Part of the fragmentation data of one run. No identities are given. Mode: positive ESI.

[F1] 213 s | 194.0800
151.950 9
151.980 38
152.037 6
152.958 20
153.012 8
153.950 16
153.963 12
153.993 8
154.966 80
154.974 29
154.989 100
155.972 79
156.971 17
156.992 7
178.994 14
179.986 9

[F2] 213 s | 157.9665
157.004 3
157.045 1
157.051 1
157.086 6
157.105 3
157.123 1
157.136 2
158.004 45
158.047 3
158.059 1
158.096 100
158.145 1

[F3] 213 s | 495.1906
207.060 29
247.851 36
294.007 30
298.060 30
355.203 33
368.749 44
368.936 29
397.674 29
398.056 40
408.765 30
411.089 29
414.982 34
416.243 63
417.164 43
433.133 39
435.867 31
447.527 100
458.113 34

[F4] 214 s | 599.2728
242.217 26
317.679 22
324.239 26
420.241 24
425.157 26
428.700 55
437.905 27
443.837 46
445.033 32
454.736 26
469.236 51
479.699 29
499.001 41
500.756 31
517.046 25
518.108 100
541.547 36
583.278 24

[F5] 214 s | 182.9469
151.985 47
152.992 45
154.104 67
155.086 99
165.052 82
167.020 44
176.791 50
178.986 100

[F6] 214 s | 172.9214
153.987 5
154.962 5
154.968 10
154.984 10
154.993 4
155.088 4
155.112 17
156.012 12
157.998 97
158.007 100
158.956 8

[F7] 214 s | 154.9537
153.958 4
153.998 24
154.006 8
154.021 4
154.046 4
154.084 14
154.125 6
154.957 4
154.988 100
154.997 39
155.064 5
155.089 24
155.127 15
155.153 10

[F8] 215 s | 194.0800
151.948 12
151.960 8
151.981 19
152.964 26
152.977 7
153.033 6
153.946 8
153.960 9
154.965 61
154.989 100
154.997 20
155.972 76
156.920 6
156.964 9
156.979 8
166.978 6
178.989 5
179.990 15

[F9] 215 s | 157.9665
157.012 1
157.037 2
157.052 1
157.064 1
157.074 1
157.084 6
157.091 2
157.102 4
157.128 1
157.138 1
158.003 72
158.066 2
158.095 100
158.156 3

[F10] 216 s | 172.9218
154.963 10
155.964 9
155.974 6
158.003 100
159.116 5

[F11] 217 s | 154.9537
153.966 3
153.996 6
154.008 19
154.040 2
154.061 11
154.119 3
154.961 3
154.988 100
155.067 3
155.074 4
155.091 9
155.108 2
155.127 10

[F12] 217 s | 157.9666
155.022 100

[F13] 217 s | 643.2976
235.145 69
317.112 92
320.028 96
344.893 69
388.719 100
402.818 73
413.837 88
475.408 88
484.895 81
491.266 81
514.662 100
524.643 81
525.588 77
557.310 88
600.224 92

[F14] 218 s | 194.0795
151.950 8
151.980 31
152.956 11
152.964 10
152.981 11
153.014 6
153.945 12
153.957 23
153.969 7
153.978 6
153.986 7
154.966 83
154.988 92
155.959 23
155.973 100
156.012 7
156.926 6
179.986 9

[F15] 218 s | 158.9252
158.002 100
158.093 63
158.102 44
158.118 6
158.145 2
158.152 5
158.160 3
158.961 10
159.052 3
159.083 3
159.093 16
159.103 6
159.115 4

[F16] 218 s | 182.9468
150.976 100
152.024 54
153.004 50
154.083 54
155.087 69
164.996 82
165.908 93
165.978 56
166.954 87

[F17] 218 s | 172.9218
153.966 5
154.965 4
154.976 6
155.091 5
158.002 100
159.006 4
170.917 5

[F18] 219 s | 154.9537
153.989 6
153.999 34
154.053 3
154.067 4
154.081 7
154.093 3
154.158 4
154.990 100
155.069 3
155.087 13
155.096 4
155.115 3
155.127 12
155.154 9

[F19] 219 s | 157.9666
153.125 100

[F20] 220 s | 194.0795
151.950 10
151.977 19
151.984 8
152.038 5
152.959 17
152.969 21
153.030 10
153.951 12
154.967 63
154.990 100
155.026 5
155.967 61
155.977 44
156.962 7
156.973 6
157.007 7
178.990 6
179.991 13

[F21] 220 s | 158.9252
157.095 100

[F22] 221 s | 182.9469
149.967 100
150.810 57
154.096 53
162.034 61
166.052 53
167.014 98
169.008 59

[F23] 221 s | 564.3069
177.099 14
177.115 100
178.115 17
219.111 10
285.179 12
289.912 13
308.194 10
309.193 19
323.122 11
327.196 14
388.928 14
415.250 7
421.730 7
426.815 8
471.160 9
479.001 8
547.341 16
548.353 15

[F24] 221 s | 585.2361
247.916 58
307.147 79
307.319 47
311.309 55
332.159 55
341.303 63
351.073 68
379.726 53
413.989 82
419.395 100
429.816 50
458.719 68
459.778 66
486.409 55
501.885 53
507.199 55
533.140 50
572.321 58

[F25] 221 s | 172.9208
153.978 4
154.982 6
155.160 7
156.966 4
157.104 4
158.002 100
158.117 4
158.961 5
159.006 5
159.121 5
160.092 4
169.062 3
171.042 6

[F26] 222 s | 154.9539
153.997 12
154.033 4
154.070 7
154.078 8
154.160 4
154.989 100
155.085 7
155.099 3
155.116 7

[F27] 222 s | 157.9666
156.078 100

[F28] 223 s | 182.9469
165.050 57
166.991 86
174.945 100

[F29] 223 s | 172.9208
149.991 6
152.058 4
155.109 4
155.978 3
158.001 100
159.069 3
159.104 7

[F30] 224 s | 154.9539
154.002 9
154.027 3
154.990 100
155.069 8
155.081 6
155.089 4
155.103 3
155.121 13

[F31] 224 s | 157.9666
156.970 3
157.004 2
157.080 4
157.090 10
157.099 5
157.106 7
158.004 58
158.068 1
158.096 100
158.122 2
158.144 4
158.155 3

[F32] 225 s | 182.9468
153.095 100
155.077 32
164.949 34
169.026 27
181.132 39

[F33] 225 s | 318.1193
199.133 27
199.145 14
212.971 13
215.898 12
227.011 15
234.916 12
236.836 100
237.840 14
238.821 14
238.834 25
238.845 15
258.888 14
275.016 11
279.103 33
280.104 29
280.930 11
284.099 12
291.042 15

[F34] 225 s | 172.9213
154.965 3
155.109 3
158.003 100
158.965 8

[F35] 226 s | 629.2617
152.096 32
212.984 100
253.098 30
289.821 29
328.986 71
349.090 35
373.349 40
386.018 43
386.272 62
398.228 38
436.183 30
476.668 30
491.188 30
496.774 30
512.110 32
523.725 70
536.815 48
589.045 33

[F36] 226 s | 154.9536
153.960 8
153.990 3
154.001 16
154.087 3
154.097 5
154.118 4
154.128 3
154.161 3
154.990 100
155.078 9
155.084 7
155.098 11
155.122 11

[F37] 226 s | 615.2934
213.115 70
217.852 67
219.212 70
312.909 60
346.928 90
408.047 100
414.004 67
427.769 70
429.147 80
437.972 60
471.722 70
472.216 60
491.851 60
508.328 70
533.200 60
559.016 63
574.565 60
608.866 77

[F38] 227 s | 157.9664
155.809 100

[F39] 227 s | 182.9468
153.961 56
165.924 60
165.983 42
166.997 100
167.009 60
168.141 42

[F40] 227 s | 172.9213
155.108 3
155.973 6
158.003 100
159.007 5
159.101 7
161.860 7

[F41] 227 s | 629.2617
199.107 67
248.163 61
257.067 50
272.964 54
368.933 52
378.718 43
430.699 87
467.392 52
472.720 50
475.768 78
484.733 100
485.157 94
490.141 57
500.850 76
530.651 70
536.615 48
571.342 50
572.593 63

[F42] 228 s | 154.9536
153.981 3
153.997 9
154.039 3
154.048 3
154.061 4
154.068 2
154.079 2
154.086 4
154.117 2
154.992 100
155.057 2
155.070 3
155.086 3
155.097 5
155.122 6

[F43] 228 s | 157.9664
157.001 1
157.041 2
157.048 1
157.058 1
157.085 11
157.101 3
157.132 3
158.002 60
158.095 100
158.152 3

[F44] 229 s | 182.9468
154.096 82
161.127 59
165.052 82
166.049 55
167.012 100
167.078 69
168.087 82

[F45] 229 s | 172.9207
156.078 15
158.003 100
158.046 7
159.002 5
159.072 5

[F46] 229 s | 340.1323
219.863 3
259.868 4
301.076 100
301.142 25
302.084 12

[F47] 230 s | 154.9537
149.988 91
153.051 100
153.072 91

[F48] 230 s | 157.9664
157.002 3
157.021 1
157.031 1
157.051 5
157.063 2
157.085 3
157.110 2
157.119 2
157.165 5
157.172 8
158.001 53
158.047 1
158.059 2
158.073 1
158.096 100
158.118 4
158.151 4
158.190 1

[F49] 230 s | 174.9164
154.058 5
157.101 3
158.002 100
158.030 3
158.962 13
159.008 5

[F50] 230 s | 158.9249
158.003 57
158.037 2
158.046 1
158.096 100
158.154 1
158.162 3
158.176 1
158.952 4
158.960 4
158.971 1
159.007 3
159.077 4
159.089 4
159.099 14
159.120 3

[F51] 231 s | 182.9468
150.969 81
152.976 97
158.963 68
159.070 70
167.010 100

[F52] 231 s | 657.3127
206.046 57
244.091 45
370.884 52
423.390 48
462.001 52
468.663 76
535.173 74
538.724 50
539.682 71
541.625 100
544.984 55
582.406 64
582.829 57
621.071 50

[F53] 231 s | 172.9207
156.963 6
158.004 100
158.962 4
159.071 4

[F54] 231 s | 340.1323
219.204 4
225.073 4
238.923 3
259.873 10
261.037 3
300.138 4
301.076 100
301.141 26
302.080 22
302.144 7
302.955 4
304.309 9
306.043 5

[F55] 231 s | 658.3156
271.838 35
379.163 36
399.699 51
411.378 36
412.191 100
423.012 49
449.717 35
468.786 38
473.289 78
497.290 35
502.228 45
519.166 36
529.869 62
539.513 33
547.687 45
604.920 35
640.829 42

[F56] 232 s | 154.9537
151.030 53
152.031 100

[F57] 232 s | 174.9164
158.002 100
158.964 20
159.078 6
160.001 5
161.047 6
170.800 4

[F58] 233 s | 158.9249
149.985 100

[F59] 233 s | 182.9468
153.017 55
155.088 100
159.971 40
165.922 59
169.953 30
177.801 28

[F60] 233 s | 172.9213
154.053 4
154.991 4
157.107 4
158.001 100
158.962 12
159.011 4
159.109 5
160.118 5

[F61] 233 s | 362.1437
185.048 100
203.059 32
264.184 51
280.242 58

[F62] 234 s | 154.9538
153.949 3
153.957 8
153.970 3
153.997 21
154.017 3
154.023 5
154.066 3
154.084 3
154.130 4
154.151 3
154.867 3
154.989 100
154.996 29
155.050 4
155.066 11
155.086 9
155.094 7
155.124 13

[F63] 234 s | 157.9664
155.091 68
155.101 100

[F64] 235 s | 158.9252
152.055 100
157.083 84

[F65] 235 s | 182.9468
154.045 77
158.084 46
159.975 100
175.183 46
182.947 50

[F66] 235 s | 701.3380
386.908 54
387.814 70
434.222 49
482.075 92
484.370 100
485.050 54
490.882 70
491.010 76
495.407 68
525.957 51
560.060 51
562.883 59
595.874 57
607.148 59
620.667 51

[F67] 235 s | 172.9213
152.058 5
153.051 12
153.060 4
154.966 7
155.983 4
158.001 100
158.961 8
159.006 4

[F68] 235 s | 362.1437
182.123 53
191.026 47
201.114 64
204.063 49
215.131 66
222.105 100
233.037 83
251.191 56
261.146 53
266.093 63
271.861 47
276.846 73
279.098 51
281.072 64
283.053 44
323.251 47
324.888 88
324.985 71

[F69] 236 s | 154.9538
153.970 5
153.985 9
153.999 9
154.056 16
154.079 8
154.118 5
154.987 100
154.995 95
155.060 4
155.070 5
155.084 7
155.091 9
155.121 5
155.127 11
155.143 4
155.153 8

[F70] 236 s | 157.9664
156.962 1
156.968 1
156.998 1
157.043 1
157.079 7
157.087 2
157.096 1
158.002 67
158.044 1
158.060 1
158.096 100
158.158 1

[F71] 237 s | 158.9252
158.003 66
158.096 100
158.154 6
158.961 8
158.987 2
158.999 4
159.067 1
159.096 11
159.108 12
159.121 2

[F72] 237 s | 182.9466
157.141 37
165.061 100
165.917 36
166.123 59
167.009 63
167.020 37
168.978 45

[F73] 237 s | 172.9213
153.054 10
153.066 6
154.010 4
154.966 5
155.968 6
157.969 6
158.002 100
158.100 6
169.833 11

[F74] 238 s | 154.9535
153.963 2
153.979 4
153.996 4
154.070 3
154.101 3
154.135 3
154.151 6
154.162 5
154.181 2
154.961 2
154.989 100
155.094 4
155.114 5
155.126 8
155.134 2
155.155 6

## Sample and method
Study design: Eelgrass (Zostera marina) leaf surface and whole tissue metabolites were compared across extraction methods by LC-MS/MS to understand chemical defence against epiphytic yeasts. Surface extracts were obtained by C18 adsorption or isopropanol dipping, and whole leaf extracts by methanol extraction before and after surface removal.
Sample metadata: run type: blank; method: UPLC-QTOF DDA MS/MS, 1 uL injection
Data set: Zostera 171106 CDWpeak 150-1200mz
Tags: seagrass
MassIVE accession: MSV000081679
